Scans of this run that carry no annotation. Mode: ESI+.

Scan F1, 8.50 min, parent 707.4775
99.0857;9, 117.0958;18, 131.0757;11, 133.0903;6, 157.1254;7, 175.1377;11, 186.1271;6, 233.1787;6, 389.2489;5, 637.4265;5,
670.4448;8, 704.4521;5, 705.4891;6, 707.4749;100

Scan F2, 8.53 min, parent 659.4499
99.0865;61, 115.0793;35, 117.0594;49, 117.0951;100, 157.1274;44, 175.1354;61, 233.1795;43, 331.2116;35, 389.2537;41, 433.2852;39,
447.2628;43, 447.2922;44, 505.3130;40, 563.3403;40

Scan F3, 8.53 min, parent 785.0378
87.0484;21, 99.0858;32, 103.0422;23, 115.0786;23, 117.0956;100, 157.1267;42, 175.1368;84, 186.1279;36, 233.1794;34, 447.2943;22,
681.4026;22, 739.4521;26, 781.0267;35, 781.5256;38

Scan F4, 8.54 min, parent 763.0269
99.0840;31, 103.0438;36, 115.0800;34, 117.0958;100, 157.1253;34, 175.1362;98, 233.1772;39, 389.2494;31, 447.2919;29, 463.2463;28,
521.2936;27, 695.4166;38, 753.4631;35, 759.5095;39

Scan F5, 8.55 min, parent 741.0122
99.0852;39, 117.0951;100, 157.1080;37, 157.1254;51, 175.1377;75, 186.1288;32, 233.1772;50, 389.2546;43, 447.2937;49, 467.3125;27,
477.2695;27, 505.3354;30, 651.3909;30, 709.4362;30

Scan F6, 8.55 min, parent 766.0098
99.0857;4, 117.0953;10, 157.1071;4, 157.1249;4, 175.1372;10, 186.1293;4, 233.1773;4, 389.2520;7, 405.2145;4, 447.2954;7,
463.2513;4, 521.2959;4, 753.4634;6, 766.0022;100

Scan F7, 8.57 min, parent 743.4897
103.0435;4, 117.0960;8, 157.1072;3, 175.1368;8, 186.1283;3, 233.1773;3, 389.2514;5, 447.2932;6, 477.2695;3, 505.3350;4,
535.3087;3, 651.3943;3, 709.4344;4, 743.4863;100

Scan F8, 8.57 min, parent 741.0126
99.0848;33, 115.0791;28, 117.0948;100, 157.1072;32, 157.1252;32, 175.1361;88, 233.1787;53, 389.2524;49, 419.2262;32, 447.2915;45,
505.3352;28, 535.3074;33, 651.3935;32, 709.4337;38

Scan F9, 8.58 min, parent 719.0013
99.0864;26, 115.0806;23, 117.0951;100, 157.1082;28, 157.1266;33, 175.1364;77, 186.1281;32, 233.1794;36, 389.2538;23, 433.2400;30,
447.2961;32, 491.2846;25, 549.3278;23, 665.4078;26

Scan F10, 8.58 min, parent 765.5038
103.0440;4, 117.0953;11, 157.1074;5, 175.1367;9, 186.1296;4, 233.1766;6, 389.2567;5, 405.2136;4, 505.3404;4, 521.2925;4,
579.3367;4, 695.4228;5, 753.4655;5, 765.4996;100

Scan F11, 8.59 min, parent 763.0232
99.0849;34, 103.0452;31, 117.0953;60, 157.1278;33, 175.1374;51, 233.1761;37, 389.2534;27, 405.2149;32, 637.3849;23, 695.4199;23,
753.4574;34, 759.0198;34, 759.5152;100, 760.0213;53

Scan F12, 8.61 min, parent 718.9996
99.0857;28, 103.0436;33, 115.0806;34, 117.0955;100, 175.1375;76, 233.1786;42, 375.2007;34, 389.2544;31, 433.2404;28, 447.2921;40,
491.2857;40, 549.3251;29, 607.3669;35, 665.4038;25

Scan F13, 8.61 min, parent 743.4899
99.0853;4, 117.0948;11, 157.1082;5, 157.1266;4, 175.1369;9, 186.1290;5, 233.1783;6, 389.2529;5, 419.2283;4, 447.2969;6,
505.3365;4, 563.3755;5, 709.4354;5, 743.4872;100

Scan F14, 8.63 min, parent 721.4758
117.0958;9, 157.1083;3, 175.1361;8, 186.1291;3, 233.1775;5, 375.2037;3, 389.2516;5, 433.2432;3, 491.2818;4, 505.3327;3,
549.3276;3, 607.3705;3, 665.4062;4, 721.4750;100

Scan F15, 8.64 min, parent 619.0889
87.0490;43, 108.0894;27, 115.0827;42, 117.0952;96, 133.0901;42, 157.1255;24, 175.1373;100, 233.1794;40, 389.2545;55, 447.2948;44,
481.2624;26, 505.3465;39, 540.0142;23, 597.3584;30

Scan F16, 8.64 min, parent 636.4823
115.0811;35, 117.0951;97, 157.1268;32, 175.1378;75, 233.1760;30, 313.2030;33, 331.2107;30, 371.2422;28, 389.2529;100, 447.2950;78,
505.3380;57, 563.3769;60, 621.4237;47, 622.4232;26

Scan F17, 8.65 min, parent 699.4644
117.0593;3, 117.0953;8, 133.0909;3, 175.1370;6, 233.1794;4, 313.2016;3, 389.2249;3, 389.2514;4, 447.2624;5, 447.2912;3,
505.3065;5, 621.3799;3, 679.4276;3, 699.4611;100

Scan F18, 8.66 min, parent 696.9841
87.0498;34, 99.0852;35, 117.0588;28, 117.0954;100, 157.1260;58, 175.1374;81, 233.1775;38, 389.2204;34, 447.2576;33, 447.2892;35,
505.3038;30, 563.3463;30, 621.3773;29, 679.4366;38

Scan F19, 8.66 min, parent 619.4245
87.0478;50, 89.0651;42, 117.0970;100, 133.0921;66, 175.1347;60, 331.2110;36, 389.2563;55, 426.2577;33, 447.2939;64, 505.3373;59,
539.3046;51, 563.3804;36, 597.3465;58, 619.4324;36

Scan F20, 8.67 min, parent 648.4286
99.0865;9, 117.0960;14, 175.1380;18, 233.1784;11, 389.2520;8, 447.2956;12, 612.4178;40, 612.9177;28, 613.4208;11, 644.7487;9,
645.0803;29, 645.4122;38, 645.7500;16, 648.4296;100

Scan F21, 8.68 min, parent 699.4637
99.0860;3, 117.0597;2, 117.0954;6, 175.1365;5, 186.1273;3, 233.1786;3, 331.2129;2, 389.2164;3, 389.2525;3, 447.2593;4,
447.2931;5, 505.3021;4, 621.3886;3, 699.4617;100

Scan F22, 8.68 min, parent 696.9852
117.0594;39, 117.0954;100, 157.1251;23, 175.1379;82, 233.1775;31, 389.2524;33, 447.2596;34, 447.2952;44, 505.3023;29, 505.3282;25,
563.3389;37, 621.3942;24, 670.4578;23, 679.4304;33

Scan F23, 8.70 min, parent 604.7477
89.0643;37, 117.0959;69, 133.0904;63, 175.1346;45, 177.1172;43, 331.2123;41, 371.2420;47, 389.2510;89, 437.2467;44, 447.2968;100,
505.3427;41, 520.3157;40, 553.3243;50, 563.3807;48

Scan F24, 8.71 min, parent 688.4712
115.0786;39, 117.0955;100, 157.1267;41, 175.1378;74, 233.1789;65, 389.2155;47, 389.2548;34, 447.2828;44, 563.3441;45, 621.3851;31,
679.4398;33, 684.7776;35, 685.1133;51, 685.4419;64

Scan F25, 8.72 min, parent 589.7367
117.0958;100, 133.0916;38, 175.1380;70, 331.2073;48, 371.2406;47, 389.2501;96, 393.2128;81, 447.2889;67, 451.2545;47, 505.3343;77,
563.3732;41, 567.3438;49, 586.3791;39, 587.5521;48

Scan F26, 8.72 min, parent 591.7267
117.0953;17, 175.1333;7, 313.2013;9, 389.2509;17, 393.2080;11, 440.2712;8, 447.2936;17, 451.2547;7, 505.3374;11, 509.2965;8,
563.3788;9, 567.3376;11, 589.6918;6, 591.7208;100

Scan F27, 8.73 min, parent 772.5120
99.0853;3, 117.0961;10, 157.1255;4, 175.1360;6, 186.1277;4, 233.1765;4, 389.2507;4, 419.2274;3, 447.2946;5, 505.3367;3,
593.3495;3, 651.3940;4, 709.4340;4, 772.5079;100

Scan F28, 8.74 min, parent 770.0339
99.0856;36, 108.0902;27, 115.0796;27, 117.0955;100, 157.1095;27, 157.1264;42, 175.1370;84, 186.1287;32, 233.1778;46, 389.2536;34,
419.2281;37, 447.2932;36, 709.4300;32, 767.4821;48

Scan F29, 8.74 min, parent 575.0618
115.0802;32, 117.0947;43, 133.0872;31, 175.1374;43, 331.2103;53, 349.1871;46, 371.2404;39, 389.2542;86, 418.2580;36, 447.2931;100,
448.2960;35, 505.3354;65, 523.3141;38, 563.3758;43

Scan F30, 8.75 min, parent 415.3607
95.0906;4, 123.0856;3, 151.0793;100, 152.0827;11, 177.0923;4, 191.1106;14, 205.1243;5

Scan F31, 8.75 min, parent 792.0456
99.0863;33, 103.0436;38, 117.0958;100, 157.1087;40, 157.1254;44, 175.1376;84, 186.1277;40, 233.1778;51, 389.2512;45, 447.2936;39,
753.4599;32, 788.0352;35, 788.5323;96, 789.0313;32

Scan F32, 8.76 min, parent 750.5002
117.0954;9, 175.1372;6, 186.1283;4, 389.2529;4, 433.2419;5, 447.2931;5, 491.2817;3, 549.3260;4, 607.3684;4, 723.4518;4,
747.4864;7, 747.8223;7, 748.1497;5, 750.4948;100

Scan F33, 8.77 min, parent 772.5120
117.0954;9, 157.1271;4, 175.1367;5, 186.1281;4, 233.1789;4, 389.2553;4, 447.2954;5, 477.2670;4, 505.3367;4, 593.3563;4,
651.3920;3, 709.4380;4, 767.4775;4, 772.5067;100

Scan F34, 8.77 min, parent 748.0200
103.0435;22, 117.0957;64, 157.1080;24, 157.1256;27, 175.1371;51, 233.1786;25, 389.2538;31, 433.2431;24, 447.2942;27, 607.3640;23,
744.8460;89, 745.1779;100, 745.5159;89, 745.8517;43

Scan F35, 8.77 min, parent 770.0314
99.0861;30, 115.0787;41, 117.0952;100, 175.1361;72, 186.1293;34, 233.1768;58, 389.2513;40, 419.2288;31, 447.2932;29, 477.2673;42,
651.3974;32, 709.4329;29, 766.5135;37, 767.4786;38

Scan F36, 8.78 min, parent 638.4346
87.0486;27, 89.0637;28, 99.0846;26, 115.0798;32, 117.0955;100, 133.0906;54, 175.1336;34, 233.1777;33, 313.2015;23, 389.2559;38,
447.2942;35, 505.3320;45, 563.3802;26, 621.4175;23

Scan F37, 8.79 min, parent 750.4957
117.0952;6, 175.1369;7, 186.1275;4, 233.1776;4, 389.2531;4, 447.2932;4, 491.2847;3, 607.3696;4, 665.4092;4, 723.4495;5,
747.4855;7, 747.8225;7, 748.1591;5, 750.4947;100

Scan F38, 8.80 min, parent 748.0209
117.0951;40, 175.1372;35, 233.1785;18, 389.2507;17, 447.2968;20, 505.3374;16, 549.3316;19, 607.3710;17, 665.4105;17, 723.4538;20,
744.8463;74, 745.1812;100, 745.5140;78, 745.8486;28

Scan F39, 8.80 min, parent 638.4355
87.0493;31, 89.0661;46, 99.0848;30, 117.0958;100, 133.0905;75, 157.1244;31, 175.1362;94, 177.1180;36, 233.1765;48, 389.2533;63,
447.2938;67, 505.3359;57, 563.3778;50, 635.4173;31

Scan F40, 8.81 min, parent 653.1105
87.0508;22, 99.0849;30, 115.0820;29, 117.0953;100, 133.0896;38, 157.1248;32, 175.1366;52, 233.1797;33, 389.2493;36, 447.2944;38,
505.3368;40, 563.3806;29, 641.3705;24, 649.7507;31

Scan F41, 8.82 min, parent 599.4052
87.0493;23, 117.0948;60, 133.0872;19, 157.1253;23, 175.1369;47, 363.1650;28, 389.2520;40, 447.2921;21, 505.3441;22, 596.0570;78,
596.3920;100, 596.7283;55, 597.0619;23, 597.3937;18

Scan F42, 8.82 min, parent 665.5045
99.0845;36, 117.0955;100, 157.1076;32, 157.1251;30, 175.1367;80, 186.1280;26, 233.1777;42, 313.2006;31, 331.2127;33, 389.2533;99,
447.2930;82, 505.3360;85, 563.3745;58, 621.4196;63

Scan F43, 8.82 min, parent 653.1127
99.0854;27, 115.0797;44, 117.0953;100, 133.0898;26, 157.1264;31, 175.1367;68, 233.1766;26, 389.2488;33, 447.2947;37, 505.3397;40,
563.3765;25, 641.3749;35, 649.7445;51, 650.0865;63

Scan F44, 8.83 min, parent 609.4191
99.0857;44, 115.0803;34, 117.0948;100, 133.0903;62, 157.1266;41, 175.1368;58, 177.1174;30, 233.1782;36, 331.2126;34, 389.2571;58,
407.1893;29, 505.3360;57, 563.3771;38, 606.3963;51

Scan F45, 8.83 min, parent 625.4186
117.0952;19, 133.0892;11, 175.1366;13, 313.1991;7, 331.2105;8, 389.2509;18, 433.2722;8, 437.2373;8, 447.2929;17, 505.3323;12,
563.3730;7, 611.3589;9, 622.0326;23, 625.4105;100

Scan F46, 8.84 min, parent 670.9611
99.0846;3, 117.0948;10, 157.1072;3, 175.1364;5, 233.1768;3, 313.2021;4, 331.2121;4, 389.2513;10, 447.2913;12, 505.3354;11,
563.3766;8, 621.4182;7, 669.4428;8, 670.9584;100

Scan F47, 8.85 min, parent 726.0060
99.0846;35, 108.0919;25, 117.0957;100, 157.1243;30, 175.1363;64, 186.1267;32, 233.1769;41, 389.2192;22, 389.2520;32, 447.2585;29,
447.2891;22, 505.3027;36, 563.3436;24, 621.3826;25

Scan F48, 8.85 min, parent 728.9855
117.0585;5, 117.0958;9, 175.1374;9, 215.1472;4, 389.2222;4, 389.2524;6, 447.2589;5, 447.2929;6, 505.3011;4, 505.3288;4,
563.3425;5, 621.3862;5, 679.4342;4, 728.9822;100

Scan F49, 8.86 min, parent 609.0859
115.0796;52, 117.0950;96, 133.0880;44, 175.1348;66, 233.1792;47, 313.2016;51, 331.2075;78, 389.2516;97, 393.2121;47, 447.2915;84,
451.2529;39, 505.3339;100, 563.3804;53, 567.3361;51

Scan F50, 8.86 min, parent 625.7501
117.0962;15, 133.0908;11, 175.1377;12, 389.2505;16, 433.2650;9, 437.2347;9, 447.2924;22, 491.3056;11, 505.3338;16, 553.3199;9,
563.3751;9, 611.3600;13, 621.4197;8, 625.7437;100

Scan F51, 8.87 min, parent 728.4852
117.0590;4, 117.0952;8, 175.1361;7, 186.1263;4, 233.1772;3, 389.2491;6, 447.2574;4, 447.2923;5, 505.3021;4, 505.3301;5,
563.3389;4, 621.3812;4, 679.4263;4, 728.4805;100

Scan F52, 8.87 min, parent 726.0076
115.0802;32, 117.0944;90, 157.1069;31, 157.1267;40, 175.1351;100, 233.1781;55, 389.2198;34, 389.2495;54, 447.2570;42, 447.2915;37,
505.2996;31, 563.3448;32, 621.3849;38, 722.4951;41

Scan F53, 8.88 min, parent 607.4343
87.0491;28, 117.0948;100, 133.0898;44, 175.1366;45, 331.2082;33, 371.2391;36, 389.2494;81, 393.2068;27, 447.2912;80, 469.2953;39,
505.3302;56, 563.3779;48, 567.3353;39, 605.3932;56

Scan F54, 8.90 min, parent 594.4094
117.0954;100, 133.0902;41, 157.1266;27, 175.1366;47, 313.2036;40, 331.2080;36, 349.1848;27, 389.2514;60, 447.2907;76, 476.2977;35,
505.3312;49, 563.3705;37, 581.3548;34, 592.3838;28

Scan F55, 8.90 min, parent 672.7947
115.0787;4, 117.0952;10, 133.0900;10, 175.1381;5, 177.1161;5, 233.1776;4, 389.2513;4, 479.2889;4, 669.0969;4, 669.4445;21,
669.7676;5, 669.9497;15, 670.4576;100, 670.9576;72

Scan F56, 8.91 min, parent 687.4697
89.0648;29, 115.0793;26, 117.0960;100, 133.0904;85, 157.1257;36, 175.1365;67, 177.1146;44, 233.1770;47, 407.2232;24, 447.2939;36,
565.3521;24, 621.4169;29, 629.7524;34, 684.1015;45

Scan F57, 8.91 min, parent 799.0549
99.0855;35, 103.0436;33, 117.0953;100, 157.1252;43, 175.1362;82, 186.1265;36, 233.1778;58, 389.2534;36, 447.2948;35, 505.3316;32,
535.3112;31, 651.3957;31, 767.4773;30, 796.5132;38

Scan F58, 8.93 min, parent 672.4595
115.0777;7, 117.0953;12, 133.0900;11, 175.1363;12, 177.1194;7, 233.1775;7, 447.2942;9, 505.3343;6, 669.0964;10, 669.4440;31,
669.9513;24, 670.0976;6, 670.4559;100, 670.9591;79

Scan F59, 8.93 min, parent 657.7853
89.0637;35, 99.0854;54, 115.0804;40, 117.0955;100, 133.0913;56, 157.1259;28, 175.1368;69, 177.1157;45, 233.1784;35, 389.2495;36,
447.2928;46, 505.3315;34, 654.4205;36, 654.7611;36

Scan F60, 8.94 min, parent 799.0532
99.0852;30, 115.0796;32, 117.0957;100, 157.1079;35, 157.1255;44, 175.1368;63, 233.1778;44, 389.2540;41, 447.2931;43, 505.3339;30,
535.3123;37, 709.4359;37, 767.4791;31, 795.5370;38

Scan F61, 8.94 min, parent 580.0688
117.0960;95, 144.0819;44, 175.1360;99, 233.1781;59, 299.1400;59, 305.1616;60, 313.1977;49, 363.1995;53, 389.2549;85, 447.2925;100,
454.2858;50, 479.2842;36, 505.3361;88, 563.3778;46

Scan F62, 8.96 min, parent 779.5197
103.0442;4, 117.0951;10, 157.1076;5, 157.1263;4, 175.1364;7, 186.1281;4, 233.1780;4, 389.2531;5, 447.2960;5, 491.2841;4,
505.3352;5, 607.3676;5, 665.4077;5, 779.5169;100

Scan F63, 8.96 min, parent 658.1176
87.0503;31, 89.0646;43, 99.0846;31, 115.0801;35, 117.0951;77, 133.0892;52, 157.1257;35, 175.1376;100, 177.1164;66, 389.2523;69,
447.2928;61, 563.3680;33, 621.4252;33, 655.0998;45

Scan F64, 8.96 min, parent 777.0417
99.0855;35, 103.0435;38, 108.0920;33, 117.0944;100, 157.1265;43, 175.1361;86, 186.1286;42, 233.1773;39, 389.2526;42, 433.2439;33,
447.2939;55, 505.3335;46, 607.3661;35, 665.4079;38

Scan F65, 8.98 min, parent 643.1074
89.0650;34, 99.0845;29, 115.0805;34, 117.0952;100, 133.0908;43, 157.1258;24, 175.1367;63, 233.1782;28, 389.2545;44, 447.2917;27,
505.3376;34, 563.3800;34, 640.0774;22, 640.4122;21

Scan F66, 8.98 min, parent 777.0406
99.0847;26, 115.0795;30, 117.0955;100, 157.1259;41, 175.1370;82, 186.1284;30, 233.1782;34, 389.2501;38, 447.2948;46, 491.2851;32,
505.3355;34, 563.3783;25, 679.4587;27, 773.5291;26

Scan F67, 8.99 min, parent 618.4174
115.0810;14, 117.0965;33, 133.0905;19, 331.2146;12, 363.1655;13, 389.2540;26, 447.2881;19, 505.3311;22, 563.3777;22, 615.4059;100,
615.7393;89, 616.0707;63, 616.4063;28, 616.7422;13

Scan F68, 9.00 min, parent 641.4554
87.0496;32, 89.0645;29, 115.0791;32, 117.0952;100, 133.0904;51, 157.1256;46, 175.1368;66, 177.1158;33, 233.1787;55, 389.2498;46,
447.2931;53, 505.3337;38, 563.3804;42, 639.4102;29

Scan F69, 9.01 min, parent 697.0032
115.0801;32, 117.0949;96, 157.1268;31, 175.1370;89, 186.1288;30, 233.1782;45, 313.1985;27, 331.2119;30, 389.2529;66, 447.2935;100,
505.3351;81, 563.3777;58, 621.4167;50, 679.4622;41

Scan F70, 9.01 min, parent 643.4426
99.0844;36, 117.0958;100, 133.0895;45, 175.1365;77, 177.1158;35, 233.1777;34, 389.2530;61, 437.2351;37, 447.2908;75, 491.3071;44,
505.3375;57, 553.3210;42, 563.3795;49, 621.4220;37

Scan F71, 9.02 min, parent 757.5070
117.0952;9, 157.1073;5, 175.1362;7, 186.1269;4, 233.1788;4, 389.2513;7, 447.2608;5, 447.2907;6, 505.3329;6, 563.3412;4,
563.3760;4, 621.3832;4, 737.4772;4, 757.5021;100

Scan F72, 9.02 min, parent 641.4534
115.0810;35, 117.0946;100, 133.0905;58, 175.1365;84, 177.1167;33, 389.2537;75, 433.2686;30, 447.2925;50, 505.3338;53, 549.3535;31,
563.3780;43, 611.3568;35, 639.4143;45, 639.7496;48

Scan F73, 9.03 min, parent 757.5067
117.0954;11, 157.1258;4, 175.1373;7, 389.2534;5, 447.2945;7, 505.3046;4, 505.3331;5, 563.3466;4, 563.3755;4, 621.3838;5,
621.4123;5, 679.4312;4, 737.4719;4, 757.5029;100

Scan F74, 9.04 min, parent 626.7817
117.0955;40, 133.0915;18, 175.1354;34, 223.0670;47, 285.0120;33, 299.0653;53, 355.0720;100, 356.0731;28, 359.0310;21, 389.2522;36,
393.2121;24, 447.2929;36, 505.3357;27, 563.3775;27

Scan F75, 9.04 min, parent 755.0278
117.0950;100, 157.1263;51, 175.1376;98, 233.1779;66, 291.2196;40, 389.2188;40, 389.2530;56, 447.2635;48, 447.2934;62, 505.3352;57,
679.4263;47, 752.1559;60, 752.4940;86, 752.8289;47

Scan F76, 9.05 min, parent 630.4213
117.0953;15, 223.0671;55, 225.0467;20, 281.0535;16, 285.0130;31, 299.0645;41, 300.0659;17, 355.0719;100, 356.0729;40, 357.0723;15,
359.0302;23, 371.1039;22, 447.2934;16, 630.4168;84

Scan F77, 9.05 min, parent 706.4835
87.0492;34, 89.0643;48, 99.0854;40, 115.0796;31, 117.0958;100, 133.0901;74, 144.0810;26, 157.1272;38, 175.1362;78, 177.1181;28,
233.1796;40, 393.2126;26, 581.3500;23, 703.4489;34

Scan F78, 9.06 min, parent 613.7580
117.0953;100, 133.0890;47, 175.1372;70, 223.0672;33, 349.1819;39, 355.0733;59, 389.2496;69, 407.2304;37, 447.2929;68, 505.3333;55,
563.3757;42, 581.3524;41, 611.3910;46, 611.8920;45

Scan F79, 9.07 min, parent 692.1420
99.0842;38, 115.0808;58, 117.0957;100, 133.0899;54, 157.1265;46, 175.1362;73, 177.1158;27, 233.1772;37, 389.2525;36, 447.2920;50,
505.3333;45, 563.3750;40, 688.7752;25, 689.1178;24

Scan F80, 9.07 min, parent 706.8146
87.0498;39, 89.0660;42, 99.0844;45, 115.0798;45, 117.0955;100, 133.0903;46, 144.0816;46, 157.1265;41, 166.0950;26, 175.1360;81,
177.1166;44, 389.2458;28, 695.4545;26, 703.4620;33

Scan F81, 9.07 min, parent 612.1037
99.0852;42, 117.0957;100, 133.0903;47, 175.1354;68, 313.2016;44, 349.1846;57, 355.0730;95, 389.2536;88, 447.2882;83, 505.3332;95,
563.3715;72, 581.3497;47, 610.0583;46, 610.3975;39

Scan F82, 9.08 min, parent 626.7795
117.0955;13, 223.0666;40, 225.0468;23, 285.0124;32, 299.0642;36, 355.0728;100, 356.0718;26, 357.0679;15, 359.0287;23, 371.1047;19,
389.2503;15, 447.2946;15, 624.7399;27, 625.0699;31

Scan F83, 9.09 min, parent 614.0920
115.0787;36, 117.0960;95, 133.0904;58, 175.1364;60, 285.0114;34, 331.2077;38, 349.1863;44, 355.0722;50, 389.2482;100, 447.2925;100,
505.3327;72, 563.3742;79, 581.3488;44, 611.3901;46

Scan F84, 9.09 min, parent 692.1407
87.0494;37, 99.0846;32, 115.0793;30, 117.0953;100, 133.0900;75, 157.1259;45, 175.1367;58, 233.1792;41, 389.2509;33, 447.2939;40,
505.3367;47, 688.4470;28, 688.7780;46, 689.1129;36

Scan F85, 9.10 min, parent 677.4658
87.0491;34, 89.0654;27, 115.0799;43, 117.0957;100, 133.0906;87, 144.0812;26, 157.1259;34, 175.1362;80, 177.1143;38, 233.1777;27,
505.3326;27, 637.4070;28, 674.0953;25, 674.4472;28

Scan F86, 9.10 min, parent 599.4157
117.0952;100, 157.1266;49, 175.1357;75, 233.1774;67, 305.1606;39, 363.1997;41, 389.2527;85, 421.2406;42, 447.2961;89, 479.2864;39,
505.3364;71, 537.3217;42, 563.3728;55, 595.3672;60

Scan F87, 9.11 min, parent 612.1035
115.0799;22, 117.0949;64, 175.1373;39, 331.2034;22, 349.1837;37, 355.0706;24, 389.2516;46, 407.2272;25, 447.2921;58, 505.3329;40,
563.3705;32, 581.3506;29, 610.0597;78, 610.3975;100

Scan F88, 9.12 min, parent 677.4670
87.0488;40, 89.0645;47, 99.0863;42, 115.0797;38, 117.0955;100, 133.0899;66, 157.1265;34, 175.1352;65, 177.1161;38, 233.1792;27,
389.2507;39, 447.2908;28, 623.3994;28, 674.4388;28

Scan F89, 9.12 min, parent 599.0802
117.0949;84, 133.0898;51, 157.1263;29, 175.1361;66, 233.1776;32, 313.2024;31, 331.2110;28, 389.2508;66, 447.2926;100, 448.2972;44,
505.3375;59, 537.3221;29, 563.3763;46, 595.3713;43

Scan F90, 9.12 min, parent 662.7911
87.0493;51, 89.0649;47, 99.0852;54, 115.0801;71, 117.0952;98, 133.0904;100, 157.1266;62, 175.1353;85, 233.1787;47, 505.3311;51,
637.4147;46, 659.4344;68, 659.6909;54, 659.7638;65

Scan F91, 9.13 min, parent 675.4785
87.0486;30, 89.0639;31, 115.0799;40, 117.0959;100, 133.0908;38, 157.1264;45, 175.1355;64, 177.1158;33, 233.1781;31, 389.2471;30,
447.2950;28, 505.3351;27, 667.4254;26, 673.7700;34

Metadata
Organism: Mus musculus
Mass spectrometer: impact
Preparation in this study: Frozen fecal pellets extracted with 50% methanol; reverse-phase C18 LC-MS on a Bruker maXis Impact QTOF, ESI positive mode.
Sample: extract: 50% methanol; infection phase: post; latitude and longitude as deposited: 32.84 N, 117.26 W; health: Chagas disease (infected); time: day 17 post-infection; treatment: Trypanosoma cruzi infection (CL+Luc); material: feces; method: LC-MS C18 positive ESI, maXis Impact
MassIVE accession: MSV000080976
